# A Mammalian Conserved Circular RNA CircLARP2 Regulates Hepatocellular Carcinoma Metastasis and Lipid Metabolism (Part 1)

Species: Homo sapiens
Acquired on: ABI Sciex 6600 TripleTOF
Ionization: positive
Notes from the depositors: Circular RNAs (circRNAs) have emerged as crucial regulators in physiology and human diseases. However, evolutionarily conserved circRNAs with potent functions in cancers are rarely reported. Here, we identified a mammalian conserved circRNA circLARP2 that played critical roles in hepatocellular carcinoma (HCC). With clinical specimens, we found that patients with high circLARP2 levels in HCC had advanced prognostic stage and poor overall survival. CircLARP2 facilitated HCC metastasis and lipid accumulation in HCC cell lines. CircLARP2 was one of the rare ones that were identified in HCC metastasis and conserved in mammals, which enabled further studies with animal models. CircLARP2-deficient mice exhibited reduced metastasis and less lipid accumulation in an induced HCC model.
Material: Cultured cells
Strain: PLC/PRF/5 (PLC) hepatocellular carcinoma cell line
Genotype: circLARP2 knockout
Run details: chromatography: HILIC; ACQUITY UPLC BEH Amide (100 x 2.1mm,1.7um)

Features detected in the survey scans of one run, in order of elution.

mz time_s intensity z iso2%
407.093 483 2.8e3 - -
656.094 483 2.7e3 - -
760.428 483 2.7e3 - -
310.111 483 2.6e3 - -
229.156 483 2.5e3 - -
421.109 484 1.8e4 1 10
188.116 484 6.9e3 - -
425.103 484 5.2e3 - -
243.073 484 5.1e3 - -
116.070 484 3.4e3 - -
256.925 484 3.0e3 - -
229.153 484 2.8e3 - -
944.146 484 2.5e3 - -
363.104 484 2.4e3 - -
624.076 485 5.0e3 - -
437.146 485 3.1e3 - -
262.128 485 3.1e3 - -
449.072 485 2.5e3 - -
333.059 486 3.3e3 - -
445.079 486 3.3e3 - -
426.007 486 2.4e3 - -
646.164 486 1.7e4 1 17
338.076 486 1.6e4 1 8
282.117 486 1.0e4 - -
628.152 486 3.5e3 - -
1035.422 486 3.2e3 - -
960.113 486 2.7e3 - -
584.128 486 2.7e3 - -
156.044 486 2.5e3 - -
294.152 486 2.4e3 - -
338.072 487 1.6e4 1 7
189.158 487 1.1e4 - -
400.144 487 5.5e3 - -
260.197 487 5.0e3 - -
409.108 487 4.7e3 - -
760.678 487 3.6e3 - -
601.330 487 3.2e3 - -
298.094 487 2.9e3 - -
644.077 487 2.8e3 - -
284.077 487 2.7e3 - -
223.074 488 2.0e4 - -
406.144 488 9.8e3 - -
240.169 488 9.3e3 - -
351.236 488 6.6e3 - -
506.954 488 6.4e3 - -
234.128 488 6.2e3 - -
241.892 488 5.6e3 2 -
306.216 488 5.4e3 1 -
444.026 488 5.0e3 - -
188.172 488 4.3e3 - -
170.088 488 3.9e3 - -
869.061 488 3.6e3 - -
385.718 488 3.3e3 - -
134.026 488 3.0e3 - -
334.214 488 2.6e3 - -
444.065 488 2.4e3 - -
463.161 488 2.3e3 - -
185.128 488 1.6e4 2 -
130.086 488 1.2e4 - -
378.110 488 7.1e3 - -
179.128 488 4.8e3 - -
296.113 488 4.1e3 - -
887.118 488 3.3e3 - -
474.048 488 2.7e3 - -
968.493 488 2.6e3 3 -
233.637 488 2.5e3 - -
744.077 489 1.8e4 - -
170.090 489 8.2e3 - -
372.542 489 7.8e3 - -
343.229 489 3.7e3 - -
622.029 489 3.0e3 - -
156.040 489 2.6e3 - -
194.115 489 2.6e3 - -
241.029 490 5.3e3 - -
186.999 490 2.3e3 - -
556.134 490 8.0e3 1 -
892.288 490 3.8e3 - -
604.015 490 3.6e3 - -
485.119 490 2.6e3 - -
818.196 491 3.5e3 - -
379.133 491 2.9e3 - -
355.075 491 2.5e3 - -
483.989 492 7.8e3 - -
250.094 492 7.3e3 - -
85.909 492 2.2e3 - -
353.121 492 1.7e4 1 -
234.086 492 1.2e4 - -
796.217 492 5.3e3 - -
187.083 492 4.4e3 - -
870.297 492 2.8e3 - -
243.155 493 1.4e4 - -
241.033 493 6.0e3 - -
537.097 493 6.0e3 - -
146.982 493 5.9e3 - -
207.054 493 2.8e3 - -
429.243 493 2.7e3 - -
368.099 493 2.5e3 - -
889.113 494 9.5e3 - -
465.109 494 2.4e3 - -
588.065 494 2.3e3 - -
130.084 494 1.4e4 - -
485.305 496 1.3e4 1 -
166.061 496 1.7e4 - -
222.030 496 1.1e4 - -
232.169 496 8.1e3 1 -
742.199 496 5.9e3 - -
228.079 496 4.8e3 - -
288.175 496 4.3e3 - -
367.001 496 3.8e3 - -
184.803 496 3.4e3 - -
184.737 497 4.9e3 - -
509.073 497 2.5e3 - -
426.135 497 2.4e3 - -
465.117 497 2.3e3 - -
507.994 497 2.3e3 - -
184.708 497 7.3e3 - -
71.071 497 6.2e3 - -
187.077 497 5.5e3 - -
304.028 497 4.1e3 - -
405.093 497 2.9e3 - -
916.342 497 2.3e3 - -
733.262 498 9.6e3 1 -
487.098 498 6.0e3 - -
379.137 498 4.1e3 - -
428.108 498 3.9e3 - -
366.003 499 1.5e4 - -
572.183 499 1.4e4 - -
428.034 499 4.8e3 - -
198.088 499 3.4e3 - -
948.451 499 9.5e3 - -
429.103 499 2.9e3 - -
582.201 499 2.8e3 - -
755.244 499 2.4e3 - -
948.216 500 8.1e3 2 -
370.142 500 6.8e3 - -
948.960 500 4.1e3 - -
184.655 500 2.9e3 - -
189.158 501 1.3e4 - -
80.973 501 8.6e3 - -
1032.349 501 6.0e3 1 -
466.294 501 3.2e3 - -
222.027 501 8.1e3 - -
322.995 501 3.5e3 - -
734.277 501 2.9e3 - -
337.900 501 2.6e3 - -
203.147 502 1.3e4 - -
205.155 502 1.2e4 - -
105.110 502 8.1e3 - -
282.038 502 2.9e3 - -
422.030 502 2.2e3 - -
369.244 503 1.5e4 1 -
147.115 503 7.4e3 - -
288.171 503 7.2e3 - -
390.124 503 5.2e3 - -
206.152 503 7.0e3 - -
484.271 503 6.9e3 - -
400.147 503 5.4e3 - -
582.209 503 4.7e3 - -
988.306 503 4.5e3 - -
364.203 503 7.3e3 2 -
322.990 503 3.5e3 - -
573.192 503 2.7e3 - -
355.155 503 2.3e3 - -
592.162 504 4.3e3 - -
326.013 504 2.3e3 - -
146.980 504 9.7e3 - -
84.081 504 8.9e3 - -
823.921 504 4.6e3 - -
188.177 504 9.6e3 - -
428.104 504 8.5e3 - -
405.090 504 2.4e3 - -
828.252 505 1.0e4 - -
993.702 505 9.5e3 - -
828.088 505 7.3e3 - -
993.502 505 1.7e4 - -
993.303 505 1.2e4 1 -
828.096 505 5.8e3 - -
993.906 505 5.6e3 - -
994.107 505 3.0e3 - -
337.897 506 3.4e3 - -
425.041 506 3.3e3 - -
184.509 506 2.7e3 - -
147.111 506 1.3e4 - -
828.427 506 4.0e3 - -
355.153 506 3.6e3 - -
298.099 506 3.1e3 - -
828.267 506 3.1e3 - -
242.122 506 2.6e3 - -
794.431 507 3.3e3 - -
184.733 507 2.5e3 - -
189.159 507 1.3e4 - -
304.031 507 4.2e3 - -
170.090 507 4.1e3 - -
793.422 507 2.9e3 - -
176.120 508 5.6e3 - -
1194.407 508 3.0e3 - -
330.175 508 2.7e3 - -
279.156 508 3.0e3 - -
87.100 508 4.6e3 - -
487.089 508 2.7e3 - -
170.093 509 7.6e3 - -
83.911 509 4.6e3 - -
170.059 509 3.4e3 - -
429.102 509 3.2e3 - -
319.996 509 3.2e3 - -
263.054 509 5.5e3 - -
509.077 509 4.7e3 - -
246.183 509 4.2e3 - -
400.141 510 9.9e3 - -
242.638 510 4.7e3 - -
111.091 510 2.3e3 - -
263.049 510 7.3e3 - -
390.121 510 3.8e3 - -
582.205 510 3.5e3 1 -
487.096 510 3.2e3 - -
613.149 510 2.8e3 - -
130.086 510 1.8e4 - -
183.531 510 4.5e3 - -
353.123 511 5.0e3 - -
264.048 511 4.5e3 - -
170.055 511 2.4e3 - -
365.998 511 8.0e3 1 -
232.170 512 8.8e3 - -
582.214 512 3.7e3 - -
242.126 512 2.8e3 - -
687.246 512 2.4e3 2 -
205.153 512 1.3e4 - -
170.091 512 1.0e4 - -
264.043 512 3.8e3 - -
355.148 512 3.3e3 - -
370.250 512 3.3e3 - -
70.065 512 2.6e3 - -
298.191 512 5.0e3 - -
194.115 512 2.2e3 - -
188.172 513 1.1e4 - -
149.022 513 3.2e3 - -
366.140 513 2.8e3 - -
326.015 513 2.4e3 - -
572.179 513 4.9e3 - -
124.088 513 3.7e3 - -
487.090 513 3.0e3 - -
204.085 513 2.4e3 - -
241.029 513 4.2e3 - -
157.058 513 2.6e3 - -
118.085 513 2.4e3 - -
425.043 513 2.4e3 - -
359.187 514 7.3e3 - -
476.274 514 4.5e3 - -
774.389 514 3.5e3 - -
243.072 514 2.9e3 - -
309.165 514 2.3e3 - -
246.178 514 4.2e3 - -
405.003 514 3.6e3 - -
304.027 514 2.7e3 - -
551.208 514 2.4e3 - -
203.149 514 1.4e4 - -
449.081 514 3.4e3 - -
212.039 514 2.6e3 - -
369.251 514 7.1e3 - -
429.096 514 4.1e3 - -
390.119 514 3.3e3 - -
348.064 514 3.2e3 - -
189.132 514 2.9e3 - -
192.030 514 2.3e3 - -
355.156 514 5.2e3 - -
246.183 514 4.1e3 - -
572.186 514 3.2e3 - -
773.887 514 2.4e3 - -
170.093 515 1.1e4 - -
232.166 515 8.0e3 - -
296.115 515 5.8e3 - -
774.403 515 4.4e3 - -
223.074 515 8.9e3 - -
250.096 515 7.5e3 - -
80.973 515 4.8e3 - -
476.270 515 3.4e3 - -
818.949 515 2.9e3 - -
149.024 515 2.8e3 - -
1023.679 515 3.0e3 - -
744.682 515 8.4e3 - -
744.863 515 6.9e3 - -
744.768 515 5.2e3 - -
349.237 515 2.6e3 - -
768.270 516 6.4e3 2 -
909.943 516 6.3e3 - -
298.094 516 5.9e3 - -
405.008 516 3.5e3 - -
909.834 516 2.9e3 3 -
909.719 516 2.6e3 3 -
819.241 516 7.2e3 - -
819.045 516 6.9e3 - -
1169.641 516 5.3e3 - -
1023.803 516 4.5e3 - -
1023.552 516 4.2e3 - -
774.141 516 4.2e3 - -
744.589 516 1.7e4 - -
819.156 516 1.0e4 - -
1169.766 516 9.7e3 - -
818.847 516 8.6e3 - -
909.822 516 5.8e3 3 -
296.113 516 5.5e3 - -
1023.694 516 4.6e3 - -
744.950 516 4.1e3 - -
744.855 516 3.8e3 - -
870.295 516 2.8e3 1 -
1024.060 516 2.5e3 - -
1169.935 516 2.2e3 - -
353.120 517 5.7e3 - -
222.030 517 4.9e3 - -
366.002 517 4.3e3 - -
233.173 517 3.5e3 - -
263.051 517 1.0e4 - -
124.086 517 6.0e3 - -
264.051 517 5.9e3 - -
582.204 517 3.1e3 - -
85.909 518 2.8e3 - -
242.644 518 2.8e3 - -
664.111 518 2.5e3 - -
207.057 518 2.3e3 - -
123.054 519 2.6e3 - -
298.184 519 6.7e3 - -
359.183 519 6.6e3 - -
659.979 520 1.1e4 - -
952.296 521 1.9e4 3 -
1071.836 521 1.8e4 - -
1071.974 521 1.7e4 - -
781.610 521 1.6e4 - -
954.965 521 1.5e4 - -
714.557 521 1.5e4 2 -
952.182 521 1.2e4 - -
954.847 521 1.2e4 - -
955.290 521 1.1e4 - -
612.836 521 1.1e4 - -
1074.581 521 8.8e3 - -
661.438 521 7.7e3 - -
252.161 521 6.5e3 - -
716.566 521 6.0e3 - -
957.295 521 5.1e3 - -
660.060 521 4.6e3 - -
661.520 521 3.3e3 - -
954.630 521 3.0e3 - -
779.336 521 1.9e4 - -
857.772 521 1.7e4 - -
659.665 521 1.6e4 - -
781.518 521 1.6e4 - -
859.569 521 1.5e4 - -
859.762 521 1.4e4 - -
659.826 521 1.4e4 - -
1074.330 521 1.4e4 - -
954.856 521 1.3e4 3 -
716.471 521 1.1e4 - -
781.705 521 1.1e4 - -
857.075 521 1.1e4 1 -
954.742 521 1.0e4 3 -
859.471 521 9.6e3 - -
953.079 521 9.6e3 - -
859.866 521 9.5e3 - -
780.063 521 9.1e3 - -
779.243 521 9.0e3 - -
781.788 521 8.9e3 - -
857.867 521 8.9e3 - -
1073.963 521 8.1e3 2 -
857.975 521 7.0e3 - -
716.390 521 6.3e3 3 -
781.888 521 5.7e3 - -
780.154 521 4.1e3 - -
781.343 521 3.7e3 - -
716.892 521 3.6e3 - -
343.147 521 3.6e3 - -
781.242 521 3.2e3 - -
1071.207 522 2.0e4 2 -
1074.212 522 1.7e4 - -
857.161 522 1.7e4 - -
659.743 522 1.5e4 - -
781.426 522 1.3e4 - -
1071.960 522 1.3e4 - -
779.889 522 1.3e4 - -
714.478 522 1.3e4 3 -
1072.091 522 8.6e3 - -
779.975 522 8.3e3 - -
716.481 522 7.7e3 - -
1071.090 522 7.6e3 - -
1073.950 522 6.8e3 2 -
861.760 522 6.0e3 - -
659.594 522 5.8e3 - -
84.080 522 5.1e3 - -
859.968 522 4.6e3 - -
222.027 522 4.4e3 - -
726.621 522 4.2e3 - -
954.622 522 4.2e3 - -
781.967 522 4.0e3 - -
716.300 522 3.9e3 3 -
241.031 522 3.5e3 - -
1073.832 522 2.9e3 1 -
612.916 522 2.6e3 - -
171.075 522 2.5e3 - -
859.667 523 1.5e4 - -
1074.089 523 8.8e3 - -
953.183 523 5.2e3 - -
716.813 523 4.8e3 - -
